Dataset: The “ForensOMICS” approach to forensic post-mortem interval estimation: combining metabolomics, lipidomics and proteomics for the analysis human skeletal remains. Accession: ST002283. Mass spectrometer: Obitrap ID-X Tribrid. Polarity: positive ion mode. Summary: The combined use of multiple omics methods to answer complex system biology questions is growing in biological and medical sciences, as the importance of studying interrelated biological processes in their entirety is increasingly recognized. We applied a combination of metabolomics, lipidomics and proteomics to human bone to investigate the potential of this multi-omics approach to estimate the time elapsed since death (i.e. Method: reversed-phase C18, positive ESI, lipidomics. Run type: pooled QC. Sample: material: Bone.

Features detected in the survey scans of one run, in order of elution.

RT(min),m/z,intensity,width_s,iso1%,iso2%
7.98,734.0187,1.5e6,16,-,-
7.98,560.4697,9.7e5,4,-,-
7.98,908.2366,9.0e5,8,76,61
7.98,774.5992,7.9e5,6,-,-
7.98,672.4884,7.3e5,3,45,-
7.98,762.6227,7.3e5,11,-,-
7.98,773.6207,5.8e5,9,-,-
7.98,583.0749,4.2e5,8,-,-
7.98,443.3345,4.1e5,10,-,-
7.98,880.6133,3.7e5,20,-,-
7.98,870.7281,3.7e5,6,-,-
7.98,690.9962,3.6e5,7,-,-
7.98,470.3499,3.6e5,5,-,-
7.98,488.3586,3.6e5,22,-,-
7.98,640.5338,3.5e5,31,-,-
7.99,771.6372,5.5e5,5,-,-
7.99,585.4754,3.6e5,7,-,-
8.00,698.5553,1.8e6,5,61,29
8.00,880.6844,5.5e5,23,-,-
8.00,710.5543,5.2e5,10,-,-
8.00,583.4684,4.3e5,10,-,-
8.00,983.6951,4.2e5,10,-,-
8.01,800.6149,1.4e6,6,49,-
8.01,827.6776,1.1e6,8,-,-
8.01,806.6483,8.4e5,17,-,-
8.01,942.7061,8.2e5,11,-,-
8.01,1012.7759,5.3e5,6,70,-
8.01,807.6813,5.1e5,8,-,-
8.01,815.0758,5.0e5,4,-,-
8.01,763.6259,4.5e5,10,-,-
8.01,1036.8705,4.5e5,13,-,-
8.01,519.3761,4.4e5,12,-,-
8.01,1052.8656,4.2e5,4,-,-
8.01,616.4878,3.9e5,11,-,-
8.01,920.6890,3.8e5,11,-,-
8.01,978.8240,3.5e5,6,-,-
8.02,722.5929,5.3e5,15,-,-
8.02,971.7548,4.0e5,7,-,-
8.03,724.5711,1.9e6,10,45,-
8.03,768.6329,1.8e6,5,64,-
